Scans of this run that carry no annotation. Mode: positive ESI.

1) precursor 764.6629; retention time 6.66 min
490.160 | 34.1;
472.147 | 30.9;
247.075 | 47.5;
244.127 | 48.2;
229.154 | 43.8;
191.127 | 34.4;
177.112 | 90.9;
176.039 | 80.6;
147.103 | 31.9;
133.085 | 100.0

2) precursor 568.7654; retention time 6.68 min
496.275 | 13.9;
397.207 | 42.1;
369.213 | 22.7;
312.155 | 27.3;
284.123 | 70.0;
266.150 | 13.1;
214.118 | 21.7;
201.123 | 37.4;
186.123 | 100.0;
169.097 | 13.8

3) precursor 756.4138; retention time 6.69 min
490.163 | 72.5;
375.133 | 73.2;
344.185 | 81.8;
264.106 | 50.1;
247.074 | 100.0;
227.103 | 45.7;
219.082 | 53.6;
177.112 | 93.7;
176.036 | 59.6;
133.086 | 80.9

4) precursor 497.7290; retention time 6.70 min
478.190 | 20.8;
391.164 | 22.0;
359.119 | 89.9;
261.127 | 22.1;
248.085 | 27.6;
244.093 | 31.5;
233.128 | 39.3;
185.055 | 29.2;
136.076 | 66.5;
116.070 | 100.0

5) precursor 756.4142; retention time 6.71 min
490.160 | 85.8;
375.133 | 44.9;
344.181 | 97.3;
264.103 | 53.1;
247.074 | 89.5;
229.118 | 45.4;
201.123 | 58.4;
177.112 | 63.1;
176.037 | 100.0;
133.086 | 62.0

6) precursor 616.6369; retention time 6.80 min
597.346 | 12.0;
229.154 | 12.1;
221.136 | 15.0;
214.119 | 17.8;
191.127 | 16.4;
186.124 | 14.6;
177.111 | 80.8;
147.100 | 11.9;
133.086 | 100.0;
103.077 | 15.1

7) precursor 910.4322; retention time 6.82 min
910.431 | 100.0;
798.344 | 5.4;
797.346 | 7.6;
649.330 | 2.8;
405.215 | 2.6;
383.227 | 2.1;
230.113 | 1.9;
229.154 | 4.4;
217.117 | 2.0;
183.150 | 2.5

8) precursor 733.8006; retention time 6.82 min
245.110 | 17.0;
235.153 | 14.1;
229.156 | 27.5;
191.128 | 45.7;
177.112 | 57.9;
175.115 | 15.2;
173.118 | 15.3;
147.100 | 32.0;
133.085 | 100.0;
129.090 | 17.6

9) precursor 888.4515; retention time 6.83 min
506.228 | 8.7;
384.232 | 24.0;
383.229 | 100.0;
365.217 | 5.9;
359.158 | 24.9;
344.180 | 13.5;
286.174 | 22.7;
230.157 | 6.1;
229.154 | 61.3;
227.101 | 5.9

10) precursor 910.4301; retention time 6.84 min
910.431 | 100.0;
798.345 | 8.4;
797.346 | 9.0;
649.337 | 3.9;
405.218 | 5.6;
244.130 | 4.9;
229.150 | 6.4;
187.114 | 3.3;
177.113 | 4.4;
133.084 | 3.8

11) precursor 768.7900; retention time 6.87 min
459.223 | 28.3;
346.142 | 98.7;
318.147 | 100.0;
254.150 | 35.5;
244.128 | 80.0;
233.061 | 38.7;
230.114 | 26.1;
191.128 | 31.0;
177.113 | 34.1;
133.086 | 57.0

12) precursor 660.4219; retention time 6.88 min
267.134 | 32.3;
246.115 | 13.5;
245.113 | 100.0;
221.137 | 10.4;
191.128 | 12.8;
180.106 | 7.6;
177.112 | 30.3;
147.100 | 11.3;
133.085 | 43.2;
129.089 | 7.5

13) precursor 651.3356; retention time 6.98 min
440.250 | 11.5;
309.147 | 16.3;
244.128 | 27.6;
230.158 | 15.3;
229.155 | 100.0;
213.107 | 10.5;
212.102 | 50.9;
184.109 | 15.6;
177.113 | 24.6;
133.086 | 37.0

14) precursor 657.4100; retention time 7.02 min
235.153 | 17.3;
231.138 | 15.6;
191.127 | 36.9;
180.106 | 28.4;
177.112 | 51.6;
175.113 | 15.9;
173.115 | 18.1;
168.109 | 14.7;
147.102 | 22.8;
133.086 | 100.0

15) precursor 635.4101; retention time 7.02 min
235.155 | 13.9;
221.140 | 11.6;
191.126 | 18.9;
177.112 | 68.4;
175.113 | 13.5;
173.116 | 12.6;
147.103 | 24.4;
133.085 | 100.0;
129.090 | 14.5;
101.060 | 11.3

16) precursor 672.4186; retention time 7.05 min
523.306 | 14.7;
235.153 | 18.3;
229.156 | 14.3;
199.094 | 23.4;
197.128 | 16.4;
191.126 | 32.1;
177.113 | 61.0;
173.120 | 14.6;
147.099 | 22.1;
133.086 | 100.0

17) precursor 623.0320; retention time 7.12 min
623.032 | 100.0;
558.016 | 33.8;
541.011 | 10.4;
540.006 | 93.7;
477.990 | 34.0;
475.993 | 18.1;
455.988 | 17.7;
415.973 | 13.7;
413.978 | 12.3;
393.971 | 21.3

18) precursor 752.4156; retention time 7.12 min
474.167 | 89.7;
456.156 | 42.1;
359.139 | 37.2;
298.100 | 32.9;
244.091 | 46.9;
231.078 | 100.0;
229.120 | 37.7;
201.123 | 54.5;
177.113 | 40.0;
133.085 | 61.7

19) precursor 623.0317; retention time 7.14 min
623.031 | 95.0;
558.016 | 32.1;
541.007 | 11.1;
540.006 | 100.0;
477.989 | 36.1;
475.992 | 21.0;
455.987 | 18.1;
415.970 | 12.0;
413.975 | 12.9;
393.970 | 20.7

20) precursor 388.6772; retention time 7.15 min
340.149 | 13.9;
225.122 | 23.9;
204.105 | 6.0;
203.102 | 100.0;
198.129 | 7.6;
197.128 | 78.1;
187.070 | 6.4;
185.090 | 9.6;
159.075 | 24.6;
136.075 | 50.9

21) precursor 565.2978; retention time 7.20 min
468.247 | 24.8;
446.201 | 21.1;
339.202 | 16.8;
230.114 | 100.0;
226.118 | 35.1;
221.091 | 34.0;
213.085 | 19.8;
193.097 | 92.1;
177.113 | 29.2;
133.087 | 42.7

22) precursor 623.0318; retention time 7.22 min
623.032 | 88.0;
558.015 | 34.8;
540.006 | 100.0;
477.989 | 38.3;
475.994 | 21.9;
455.988 | 18.5;
415.972 | 13.2;
413.977 | 13.7;
393.970 | 21.8;
331.953 | 13.1

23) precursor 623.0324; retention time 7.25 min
623.031 | 94.8;
558.017 | 35.6;
540.006 | 100.0;
477.988 | 38.3;
475.993 | 22.1;
455.986 | 21.2;
415.971 | 15.3;
413.977 | 14.6;
393.970 | 22.8;
331.953 | 12.7

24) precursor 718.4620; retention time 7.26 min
235.154 | 22.8;
229.154 | 32.4;
221.137 | 23.3;
205.146 | 24.8;
191.129 | 41.7;
177.112 | 74.0;
173.116 | 27.7;
147.101 | 40.7;
133.086 | 100.0;
101.060 | 21.6

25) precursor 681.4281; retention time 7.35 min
622.026 | 19.6;
229.156 | 18.3;
221.143 | 18.2;
205.142 | 16.0;
191.127 | 42.5;
177.112 | 78.5;
173.115 | 17.2;
147.103 | 39.7;
133.086 | 100.0;
129.094 | 37.6

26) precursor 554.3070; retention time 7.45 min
455.263 | 14.9;
360.193 | 34.3;
342.177 | 29.2;
295.165 | 14.9;
263.140 | 14.9;
245.114 | 100.0;
191.128 | 12.9;
182.120 | 13.2;
154.123 | 17.0;
133.085 | 20.9

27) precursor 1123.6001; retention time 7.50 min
780.421 | 44.9;
652.371 | 97.9;
583.322 | 60.1;
540.289 | 40.2;
539.285 | 100.0;
511.292 | 46.7;
472.237 | 52.1;
392.218 | 73.4;
344.180 | 93.3;
295.165 | 75.7

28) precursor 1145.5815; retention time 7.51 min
1145.583 | 100.0;
1033.012 | 4.3;
652.366 | 4.7;
548.235 | 4.6;
478.099 | 4.3;
358.138 | 5.0;
344.183 | 7.0;
261.119 | 5.0;
244.127 | 7.0;
229.151 | 4.8

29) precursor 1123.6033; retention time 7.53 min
780.430 | 44.9;
653.374 | 42.9;
652.366 | 100.0;
583.321 | 41.4;
539.286 | 79.5;
511.292 | 32.3;
472.235 | 39.6;
392.217 | 53.5;
344.181 | 94.9;
295.165 | 50.9

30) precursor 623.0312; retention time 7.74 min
623.032 | 95.1;
558.015 | 34.2;
541.009 | 12.9;
540.006 | 100.0;
477.988 | 40.4;
475.993 | 18.7;
455.988 | 18.3;
415.973 | 12.8;
413.977 | 12.8;
393.971 | 18.7

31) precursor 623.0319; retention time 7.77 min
623.031 | 96.8;
558.016 | 34.0;
541.009 | 14.1;
540.005 | 100.0;
477.989 | 38.9;
475.995 | 21.8;
455.988 | 19.8;
415.972 | 14.9;
413.975 | 15.6;
393.971 | 26.1

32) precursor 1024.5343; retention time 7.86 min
652.367 | 55.8;
583.325 | 74.8;
540.292 | 28.5;
539.290 | 59.3;
455.262 | 26.0;
393.224 | 24.9;
392.217 | 100.0;
356.148 | 21.1;
295.165 | 66.6;
245.114 | 49.8

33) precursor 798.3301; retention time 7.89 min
798.333 | 100.0;
780.296 | 6.3;
712.309 | 5.1;
711.302 | 5.3;
575.210 | 5.7;
574.214 | 16.4;
556.213 | 6.0;
460.184 | 8.1;
459.184 | 24.4;
433.168 | 5.0

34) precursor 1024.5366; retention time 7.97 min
652.367 | 53.1;
583.325 | 35.1;
540.297 | 24.0;
539.287 | 100.0;
511.294 | 30.2;
392.216 | 69.0;
373.174 | 29.4;
314.186 | 24.8;
295.165 | 72.3;
245.112 | 54.6

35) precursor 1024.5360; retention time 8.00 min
652.368 | 75.9;
583.324 | 76.9;
540.290 | 42.0;
539.285 | 100.0;
511.289 | 36.5;
393.219 | 23.8;
392.216 | 67.5;
355.160 | 31.3;
295.165 | 81.5;
245.114 | 55.9

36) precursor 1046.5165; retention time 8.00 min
1046.515 | 100.0;
945.386 | 2.8;
583.326 | 3.9;
539.278 | 3.4;
494.237 | 3.3;
479.158 | 2.6;
440.244 | 2.8;
356.150 | 3.7;
245.110 | 5.1;
244.127 | 3.6

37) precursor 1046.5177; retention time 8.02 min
1046.517 | 100.0;
798.342 | 7.9;
530.278 | 7.4;
473.146 | 4.1;
353.225 | 4.3;
345.175 | 4.6;
245.113 | 4.4;
229.154 | 5.0;
217.138 | 7.8;
155.079 | 4.0

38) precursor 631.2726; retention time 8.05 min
356.163 | 8.9;
259.114 | 8.0;
258.112 | 16.7;
250.164 | 7.8;
241.084 | 15.8;
230.103 | 14.9;
229.096 | 100.0;
188.071 | 10.4;
184.076 | 15.8;
183.094 | 11.8

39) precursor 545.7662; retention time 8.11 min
454.191 | 100.0;
381.180 | 42.0;
343.163 | 54.5;
277.108 | 41.7;
245.114 | 40.9;
244.090 | 47.7;
233.128 | 60.6;
220.151 | 46.6;
211.107 | 71.2;
116.070 | 90.5

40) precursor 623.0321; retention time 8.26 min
623.030 | 80.6;
558.017 | 35.1;
540.005 | 100.0;
477.990 | 35.7;
475.994 | 20.5;
455.988 | 20.7;
415.971 | 14.4;
413.976 | 15.5;
393.970 | 23.6;
331.952 | 13.0

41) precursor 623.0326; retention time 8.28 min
623.032 | 91.8;
558.017 | 32.9;
541.009 | 13.1;
540.005 | 100.0;
477.990 | 41.6;
475.993 | 22.1;
455.985 | 22.6;
415.973 | 17.6;
413.976 | 14.9;
393.970 | 17.9

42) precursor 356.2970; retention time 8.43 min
312.253 | 25.5;
201.132 | 16.9;
200.128 | 78.9;
183.121 | 19.1;
182.117 | 100.0;
165.095 | 16.0;
136.114 | 17.1;
133.067 | 15.1;
119.053 | 12.0;
101.043 | 18.6

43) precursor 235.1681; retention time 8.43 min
235.167 | 76.3;
220.130 | 6.5;
219.141 | 9.0;
180.110 | 11.2;
179.107 | 100.0;
163.076 | 14.9;
161.096 | 4.6;
137.056 | 4.4;
123.044 | 5.0;
99.040 | 4.4

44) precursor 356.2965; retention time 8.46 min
312.251 | 15.4;
201.130 | 15.6;
200.126 | 100.0;
183.117 | 17.8;
182.117 | 50.0;
149.064 | 13.6;
137.097 | 14.3;
133.069 | 20.7;
109.105 | 12.5;
101.044 | 18.7

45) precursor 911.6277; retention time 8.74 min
911.629 | 100.0;
909.601 | 8.3;
347.160 | 5.1;
346.181 | 6.3;
344.181 | 9.6;
326.222 | 5.2;
302.172 | 8.1;
286.137 | 4.9;
229.150 | 4.3;
173.076 | 4.7

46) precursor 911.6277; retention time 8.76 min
911.627 | 100.0;
909.610 | 13.9;
909.375 | 6.8;
474.180 | 11.1;
302.145 | 6.5;
293.204 | 7.3;
280.123 | 6.0;
189.165 | 7.6;
140.075 | 6.1;
117.090 | 7.7

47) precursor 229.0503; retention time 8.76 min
184.099 | 8.2;
183.092 | 100.0;
170.076 | 4.8;
149.081 | 6.1;
148.088 | 24.2;
146.060 | 5.4;
142.067 | 8.1;
137.116 | 4.5;
124.088 | 6.9;
118.068 | 4.7

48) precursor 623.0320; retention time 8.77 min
623.032 | 98.2;
558.018 | 36.7;
540.005 | 100.0;
477.989 | 44.5;
475.993 | 23.6;
455.987 | 17.3;
415.972 | 13.6;
413.979 | 17.5;
393.970 | 25.9;
331.954 | 13.8

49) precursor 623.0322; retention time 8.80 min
623.032 | 94.4;
558.017 | 36.0;
540.006 | 100.0;
477.990 | 41.0;
475.993 | 20.5;
455.987 | 18.8;
415.973 | 14.0;
413.978 | 14.3;
393.970 | 20.8;
331.952 | 11.2

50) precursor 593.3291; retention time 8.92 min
593.331 | 100.0;
591.361 | 5.9;
591.286 | 7.1;
531.294 | 5.6;
420.153 | 8.6;
396.383 | 7.3;
379.130 | 4.9;
310.314 | 9.0;
229.159 | 5.5;
109.109 | 5.0

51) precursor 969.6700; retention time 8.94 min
969.665 | 100.0;
556.214 | 3.6;
541.185 | 4.3;
512.243 | 4.2;
502.232 | 3.7;
479.237 | 3.8;
403.220 | 3.9;
320.176 | 4.9;
313.078 | 3.8;
116.072 | 4.1

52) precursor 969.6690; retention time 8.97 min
969.670 | 100.0;
453.191 | 4.5;
424.248 | 5.0;
412.176 | 4.8;
365.232 | 4.5;
332.247 | 4.2;
264.199 | 4.7;
237.153 | 4.3;
229.157 | 7.7;
176.136 | 5.1

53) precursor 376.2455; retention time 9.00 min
376.248 | 100.0;
372.282 | 4.4;
317.220 | 6.1;
316.222 | 9.7;
264.116 | 19.6;
214.083 | 4.2;
204.097 | 7.2;
164.106 | 5.4;
155.109 | 6.6;
136.115 | 7.7

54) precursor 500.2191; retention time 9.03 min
371.130 | 3.7;
370.126 | 28.1;
369.126 | 100.0;
334.260 | 3.1;
261.071 | 6.0;
256.124 | 3.6;
182.098 | 3.2;
166.081 | 3.4;
165.069 | 2.8;
132.099 | 12.4

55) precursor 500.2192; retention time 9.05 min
371.126 | 8.8;
370.129 | 21.1;
369.126 | 100.0;
261.067 | 8.6;
257.051 | 7.4;
243.061 | 8.3;
192.112 | 7.0;
165.099 | 6.3;
136.062 | 7.2;
132.103 | 16.8

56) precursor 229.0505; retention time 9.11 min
190.103 | 5.9;
186.116 | 6.2;
184.094 | 23.9;
183.091 | 100.0;
161.081 | 6.0;
155.054 | 5.9;
149.074 | 10.8;
148.086 | 15.5;
129.067 | 6.7;
107.061 | 8.1

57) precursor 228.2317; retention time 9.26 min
228.231 | 58.3;
184.094 | 9.1;
183.091 | 100.0;
181.091 | 7.1;
149.074 | 4.7;
148.086 | 21.4;
142.061 | 4.3;
131.125 | 5.5;
130.123 | 12.5;
107.060 | 4.2

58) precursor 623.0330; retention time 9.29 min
623.031 | 90.5;
558.017 | 33.6;
540.007 | 100.0;
477.990 | 35.9;
475.992 | 22.8;
455.988 | 20.3;
415.973 | 14.7;
413.977 | 15.6;
393.970 | 22.8;
331.954 | 13.4

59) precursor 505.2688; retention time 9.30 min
462.284 | 7.1;
294.167 | 5.6;
276.158 | 4.8;
218.131 | 9.8;
164.065 | 6.8;
162.065 | 5.6;
138.047 | 22.6;
136.052 | 100.0;
124.112 | 38.4;
123.116 | 8.0

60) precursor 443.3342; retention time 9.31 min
443.333 | 100.0;
441.328 | 6.1;
342.217 | 4.5;
310.117 | 19.7;
292.105 | 4.1;
267.125 | 4.9;
266.135 | 15.8;
213.070 | 5.9;
185.071 | 10.0;
107.089 | 4.1

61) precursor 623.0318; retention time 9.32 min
623.032 | 86.7;
558.017 | 35.9;
540.006 | 100.0;
477.990 | 37.2;
475.996 | 21.4;
455.988 | 21.1;
415.972 | 12.0;
413.978 | 16.0;
393.971 | 19.7;
331.954 | 12.0

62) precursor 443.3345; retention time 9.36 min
443.334 | 100.0;
311.117 | 3.8;
310.119 | 15.8;
292.109 | 6.8;
289.093 | 2.4;
267.132 | 3.2;
266.127 | 10.7;
257.060 | 3.7;
185.070 | 3.4;
168.068 | 2.7

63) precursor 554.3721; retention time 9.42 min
554.370 | 100.0;
551.642 | 12.4;
505.336 | 9.1;
447.290 | 8.6;
429.279 | 9.9;
245.118 | 10.0;
229.050 | 7.8;
186.124 | 7.3;
175.134 | 15.1;
117.093 | 8.3

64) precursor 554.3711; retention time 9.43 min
554.374 | 100.0;
551.640 | 20.9;
447.292 | 16.1;
390.253 | 13.5;
331.206 | 8.9;
313.201 | 11.3;
266.139 | 7.8;
233.175 | 14.5;
175.132 | 11.2;
117.089 | 9.4

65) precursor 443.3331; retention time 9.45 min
443.334 | 100.0;
441.320 | 1.7;
310.121 | 10.5;
266.150 | 1.7;
266.128 | 1.8;
264.119 | 1.9;
213.066 | 2.2;
199.115 | 1.4;
195.102 | 1.9;
185.073 | 1.7

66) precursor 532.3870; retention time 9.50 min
532.390 | 100.0;
489.261 | 23.0;
422.211 | 26.4;
421.196 | 14.6;
400.149 | 14.2;
341.215 | 14.2;
229.151 | 13.4;
140.111 | 15.6;
119.084 | 50.3;
118.087 | 13.9

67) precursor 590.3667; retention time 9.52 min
590.368 | 100.0;
588.547 | 25.6;
587.553 | 44.6;
531.345 | 18.1;
530.344 | 41.3;
418.226 | 16.1;
280.151 | 32.5;
262.142 | 25.8;
234.147 | 22.4;
216.138 | 16.2

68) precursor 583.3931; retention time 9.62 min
583.393 | 100.0;
558.016 | 37.5;
427.252 | 13.4;
422.259 | 13.9;
421.258 | 36.4;
363.263 | 13.6;
335.196 | 20.3;
325.210 | 15.5;
233.172 | 13.9;
175.135 | 18.7

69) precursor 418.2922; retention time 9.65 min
418.291 | 100.0;
381.290 | 26.3;
336.233 | 14.1;
306.163 | 12.1;
185.075 | 7.7;
180.112 | 7.7;
174.973 | 7.5;
173.083 | 9.8;
171.142 | 9.4;
171.076 | 8.8

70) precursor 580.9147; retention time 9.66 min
505.332 | 100.0;
448.297 | 73.2;
447.294 | 50.8;
389.251 | 77.4;
371.243 | 65.6;
317.187 | 48.1;
307.203 | 48.6;
233.176 | 85.6;
175.133 | 77.1;
117.092 | 69.8

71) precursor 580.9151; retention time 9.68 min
563.375 | 84.1;
521.399 | 55.8;
505.335 | 89.0;
447.294 | 100.0;
371.239 | 99.8;
335.193 | 38.2;
325.214 | 46.3;
233.173 | 52.5;
186.125 | 36.3;
117.091 | 58.4

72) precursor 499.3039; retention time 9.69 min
499.303 | 100.0;
497.276 | 3.9;
335.214 | 4.7;
203.082 | 3.2;
198.074 | 4.7;
197.077 | 4.3;
181.119 | 9.1;
165.087 | 12.1;
156.067 | 3.3;
149.136 | 4.0

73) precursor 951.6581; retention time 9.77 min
951.660 | 100.0;
949.558 | 2.1;
685.457 | 2.1;
523.296 | 1.5;
438.246 | 1.6;
294.210 | 3.3;
291.269 | 1.5;
287.135 | 1.5;
245.111 | 2.0;
157.123 | 4.1

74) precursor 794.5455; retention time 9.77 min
664.460 | 35.2;
663.454 | 53.3;
609.398 | 13.5;
608.390 | 42.5;
607.388 | 80.4;
552.330 | 29.6;
551.328 | 100.0;
496.267 | 17.7;
495.265 | 61.3;
132.101 | 25.5

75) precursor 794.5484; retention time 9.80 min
664.455 | 31.8;
663.453 | 65.1;
608.393 | 41.6;
607.389 | 90.2;
552.330 | 37.5;
551.328 | 100.0;
496.271 | 19.6;
495.264 | 73.3;
439.202 | 10.5;
132.101 | 23.4

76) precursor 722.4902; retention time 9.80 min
685.435 | 100.0;
664.456 | 13.2;
663.454 | 28.4;
608.394 | 25.0;
607.390 | 56.5;
552.331 | 26.4;
551.327 | 76.4;
496.269 | 18.5;
495.266 | 65.0;
439.204 | 14.3

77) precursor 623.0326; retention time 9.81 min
623.032 | 100.0;
558.017 | 31.7;
541.008 | 11.5;
540.005 | 96.4;
477.990 | 35.3;
475.993 | 19.3;
455.989 | 16.3;
415.972 | 14.1;
413.977 | 11.1;
393.971 | 15.8

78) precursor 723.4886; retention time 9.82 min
686.438 | 26.9;
685.435 | 100.0;
664.456 | 8.9;
663.455 | 16.1;
608.393 | 13.5;
607.390 | 34.0;
552.332 | 14.0;
551.328 | 48.8;
496.269 | 14.8;
495.266 | 44.1

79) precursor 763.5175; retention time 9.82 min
663.454 | 5.3;
607.391 | 15.5;
552.330 | 4.9;
551.332 | 8.6;
495.272 | 9.7;
120.081 | 4.4;
104.065 | 4.1;
102.125 | 8.0;
102.091 | 22.5;
101.072 | 100.0

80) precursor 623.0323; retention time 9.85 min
623.033 | 100.0;
558.018 | 29.0;
541.010 | 12.3;
540.006 | 98.0;
477.990 | 41.1;
475.995 | 18.3;
455.988 | 20.5;
415.974 | 11.3;
413.977 | 14.9;
393.971 | 22.1

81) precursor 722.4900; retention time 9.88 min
685.434 | 98.8;
664.456 | 19.7;
663.453 | 40.2;
608.393 | 31.3;
607.390 | 80.8;
552.331 | 34.8;
551.328 | 100.0;
496.268 | 24.4;
495.265 | 93.4;
439.204 | 18.6

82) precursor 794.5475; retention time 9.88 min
664.455 | 29.9;
663.454 | 63.1;
608.393 | 38.4;
607.389 | 99.1;
552.331 | 38.5;
551.326 | 100.0;
496.268 | 26.6;
495.265 | 77.7;
439.206 | 10.5;
132.102 | 13.6

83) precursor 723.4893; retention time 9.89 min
686.437 | 26.5;
685.434 | 100.0;
663.452 | 26.3;
608.393 | 21.0;
607.389 | 49.8;
552.330 | 26.6;
551.327 | 67.1;
496.269 | 19.8;
495.265 | 63.6;
439.202 | 12.0

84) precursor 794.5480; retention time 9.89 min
664.456 | 28.2;
663.451 | 50.4;
608.395 | 37.1;
607.390 | 97.8;
552.332 | 33.1;
551.328 | 100.0;
496.269 | 21.8;
495.266 | 71.1;
439.200 | 8.9;
132.102 | 22.5

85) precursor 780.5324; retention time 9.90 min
664.456 | 25.9;
663.451 | 52.1;
608.395 | 36.3;
607.387 | 77.3;
552.329 | 38.8;
551.327 | 100.0;
496.267 | 25.6;
495.265 | 78.1;
439.202 | 13.7;
118.087 | 16.0

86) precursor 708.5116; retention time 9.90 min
664.454 | 18.3;
663.457 | 35.3;
608.394 | 28.7;
607.388 | 81.8;
552.330 | 33.9;
551.325 | 83.8;
496.266 | 21.2;
495.267 | 100.0;
439.203 | 13.7;
244.128 | 22.7

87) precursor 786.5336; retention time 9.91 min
664.455 | 4.8;
663.453 | 9.2;
608.391 | 8.7;
607.390 | 17.9;
552.329 | 9.1;
551.330 | 21.9;
496.270 | 6.4;
495.267 | 14.0;
125.082 | 28.1;
124.087 | 100.0

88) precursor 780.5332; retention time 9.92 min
664.455 | 26.0;
663.453 | 43.6;
609.396 | 9.5;
608.392 | 31.3;
607.389 | 84.7;
552.330 | 30.8;
551.327 | 100.0;
496.269 | 24.6;
495.264 | 83.9;
118.085 | 15.0

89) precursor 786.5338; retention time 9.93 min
664.463 | 4.9;
663.450 | 8.4;
608.398 | 7.4;
607.394 | 13.6;
552.333 | 7.8;
551.330 | 19.2;
496.267 | 7.6;
495.265 | 20.3;
125.081 | 28.6;
124.087 | 100.0

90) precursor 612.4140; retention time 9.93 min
612.417 | 100.0;
564.369 | 9.4;
563.375 | 11.6;
506.332 | 13.4;
505.339 | 11.4;
448.296 | 8.5;
447.295 | 23.9;
389.254 | 26.7;
313.200 | 11.5;
175.135 | 17.6

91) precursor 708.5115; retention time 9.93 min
664.455 | 25.1;
663.457 | 47.9;
608.395 | 27.9;
607.390 | 84.5;
552.331 | 38.0;
551.326 | 100.0;
496.263 | 35.7;
495.266 | 94.6;
439.203 | 20.9;
244.129 | 31.9

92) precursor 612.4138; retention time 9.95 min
612.412 | 100.0;
564.383 | 15.1;
563.380 | 12.5;
505.332 | 29.5;
447.293 | 32.4;
389.255 | 29.6;
255.158 | 10.7;
233.177 | 23.1;
175.132 | 28.9;
117.089 | 14.2

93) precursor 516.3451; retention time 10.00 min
516.348 | 100.0;
471.215 | 5.5;
460.267 | 4.6;
459.263 | 11.0;
429.284 | 6.1;
403.204 | 21.4;
389.261 | 5.9;
347.156 | 6.0;
273.174 | 4.7;
157.124 | 15.4

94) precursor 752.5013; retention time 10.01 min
685.435 | 18.0;
664.461 | 21.3;
663.452 | 48.9;
608.392 | 43.2;
607.394 | 52.0;
552.327 | 17.8;
551.325 | 97.3;
496.268 | 32.0;
495.266 | 100.0;
439.202 | 16.4

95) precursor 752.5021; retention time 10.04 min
685.440 | 13.7;
664.460 | 21.2;
663.459 | 29.2;
608.392 | 24.8;
607.392 | 67.6;
552.333 | 41.4;
551.329 | 100.0;
496.269 | 19.9;
495.269 | 69.2;
439.202 | 18.0

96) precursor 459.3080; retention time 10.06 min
459.307 | 100.0;
457.346 | 31.6;
348.175 | 2.0;
347.148 | 2.5;
320.135 | 1.8;
274.982 | 2.7;
242.212 | 1.7;
219.094 | 2.3;
187.047 | 1.8;
180.110 | 1.8

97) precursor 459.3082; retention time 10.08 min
459.308 | 100.0;
457.352 | 41.9;
340.105 | 1.4;
245.091 | 1.7;
167.095 | 1.5;
163.151 | 1.3;
163.110 | 1.5;
153.102 | 2.2;
123.082 | 1.6;
120.079 | 1.3

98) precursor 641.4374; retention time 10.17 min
641.437 | 100.0;
477.322 | 17.1;
447.296 | 19.9;
389.259 | 18.4;
313.191 | 16.8;
281.156 | 19.3;
280.154 | 60.9;
234.148 | 14.4;
233.176 | 17.7;
175.137 | 24.9

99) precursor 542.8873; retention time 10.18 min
540.536 | 23.2;
482.382 | 38.3;
430.283 | 19.0;
429.284 | 21.2;
371.253 | 22.9;
311.297 | 20.8;
215.166 | 59.1;
183.059 | 18.8;
158.125 | 26.1;
157.122 | 100.0

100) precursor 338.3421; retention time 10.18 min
336.252 | 52.1;
291.063 | 6.5;
265.162 | 6.1;
238.145 | 6.1;
225.128 | 30.0;
224.129 | 100.0;
223.993 | 7.7;
150.093 | 13.6;
136.113 | 10.5;
109.102 | 7.8

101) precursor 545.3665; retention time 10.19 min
545.365 | 100.0;
543.382 | 3.2;
482.380 | 3.2;
436.329 | 2.2;
429.282 | 2.1;
371.237 | 5.2;
305.138 | 2.7;
215.162 | 3.5;
177.086 | 2.9;
157.124 | 11.0

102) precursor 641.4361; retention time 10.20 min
641.441 | 100.0;
563.381 | 15.6;
505.344 | 20.4;
477.315 | 22.2;
447.288 | 32.1;
389.248 | 28.8;
313.201 | 14.4;
280.153 | 32.9;
278.143 | 14.6;
175.135 | 28.0

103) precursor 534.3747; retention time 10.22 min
532.487 | 51.7;
531.485 | 42.9;
429.282 | 63.0;
403.200 | 29.3;
371.245 | 47.2;
299.305 | 69.5;
282.279 | 100.0;
281.297 | 33.7;
215.163 | 30.9;
157.121 | 76.2

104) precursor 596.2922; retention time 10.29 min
596.294 | 100.0;
537.309 | 4.8;
497.281 | 10.6;
403.197 | 3.6;
338.344 | 4.6;
311.309 | 6.4;
310.313 | 13.8;
254.131 | 9.3;
155.148 | 3.6;
132.102 | 3.2

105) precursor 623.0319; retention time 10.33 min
623.032 | 97.4;
558.016 | 34.4;
541.010 | 14.6;
540.006 | 100.0;
477.991 | 39.5;
475.992 | 24.6;
455.986 | 20.8;
415.971 | 13.9;
413.975 | 17.1;
393.970 | 23.4

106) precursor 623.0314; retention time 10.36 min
623.032 | 96.8;
558.018 | 28.9;
541.008 | 13.0;
540.005 | 100.0;
477.989 | 40.5;
475.995 | 21.6;
455.986 | 16.5;
415.972 | 12.9;
413.977 | 15.8;
393.971 | 17.7

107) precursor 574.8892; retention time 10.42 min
574.887 | 100.0;
429.286 | 3.4;
371.243 | 4.5;
295.184 | 3.9;
273.206 | 4.1;
273.158 | 3.5;
241.070 | 4.5;
229.153 | 4.5;
158.127 | 3.7;
157.122 | 11.3

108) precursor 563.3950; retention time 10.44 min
561.523 | 34.4;
561.392 | 25.7;
560.521 | 100.0;
560.388 | 25.0;
429.275 | 22.7;
327.335 | 28.7;
310.310 | 44.8;
299.306 | 40.0;
282.281 | 67.8;
157.121 | 80.3

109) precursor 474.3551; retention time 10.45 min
474.355 | 100.0;
472.370 | 8.7;
471.359 | 7.3;
432.206 | 4.9;
363.229 | 3.2;
362.230 | 27.8;
360.217 | 3.4;
294.172 | 3.9;
250.102 | 5.8;
197.079 | 3.3

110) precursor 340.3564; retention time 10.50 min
340.355 | 100.0;
338.280 | 20.8;
297.150 | 3.5;
296.103 | 4.1;
294.159 | 4.4;
293.190 | 4.3;
279.175 | 4.7;
267.193 | 4.4;
151.049 | 3.0;
134.096 | 10.6

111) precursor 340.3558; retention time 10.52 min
340.357 | 100.0;
338.285 | 57.7;
294.179 | 10.2;
284.295 | 4.1;
152.114 | 4.7;
151.071 | 3.9;
134.097 | 20.8;
114.093 | 4.1;
105.068 | 5.5;
102.090 | 5.5

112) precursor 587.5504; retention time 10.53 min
587.546 | 100.0;
585.452 | 5.4;
558.018 | 14.3;
538.000 | 5.4;
275.119 | 5.1;
229.051 | 4.5;
177.093 | 4.3;
167.082 | 3.8;
132.102 | 5.5;
95.051 | 4.5

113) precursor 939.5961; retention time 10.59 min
939.594 | 100.0;
676.373 | 2.1;
619.289 | 2.0;
582.247 | 2.6;
581.235 | 2.3;
527.294 | 2.4;
472.242 | 5.1;
471.247 | 3.4;
416.186 | 4.6;
415.171 | 4.6

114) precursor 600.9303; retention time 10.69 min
487.328 | 11.3;
429.282 | 17.3;
371.242 | 16.6;
353.231 | 11.0;
233.177 | 12.8;
215.165 | 30.7;
175.132 | 8.7;
157.123 | 100.0;
117.090 | 12.7;
115.072 | 9.8

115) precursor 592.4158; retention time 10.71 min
533.378 | 21.9;
429.275 | 30.9;
328.343 | 21.4;
327.338 | 35.7;
311.319 | 27.5;
310.312 | 72.7;
295.192 | 23.9;
233.171 | 22.4;
213.071 | 28.9;
157.123 | 100.0

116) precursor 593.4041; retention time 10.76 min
593.400 | 100.0;
591.381 | 20.3;
534.389 | 11.0;
533.389 | 16.4;
481.279 | 21.6;
479.262 | 14.4;
371.232 | 17.3;
310.308 | 75.7;
213.076 | 48.3;
167.072 | 11.8

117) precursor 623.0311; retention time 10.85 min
623.032 | 100.0;
558.016 | 34.9;
540.007 | 99.1;
477.990 | 38.3;
475.992 | 23.4;
455.988 | 22.2;
415.974 | 16.1;
413.977 | 17.0;
393.971 | 20.1;
331.955 | 13.0

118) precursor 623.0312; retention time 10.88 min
623.030 | 100.0;
558.017 | 31.5;
541.005 | 11.5;
540.007 | 98.3;
477.989 | 32.6;
475.992 | 31.6;
455.988 | 20.3;
415.972 | 14.1;
413.978 | 14.0;
393.971 | 23.9

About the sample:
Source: Staphylococcus aureus
Instrument: maXis
Preparation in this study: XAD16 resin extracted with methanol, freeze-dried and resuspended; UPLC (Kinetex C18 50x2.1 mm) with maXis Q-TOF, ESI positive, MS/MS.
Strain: JE2
Setting: anaerobic
Material: culture XAD16 extract
Medium: BHI with XAD16
Extract: methanol-water (4:1)
Method: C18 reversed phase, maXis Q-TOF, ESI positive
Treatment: monoculture
Data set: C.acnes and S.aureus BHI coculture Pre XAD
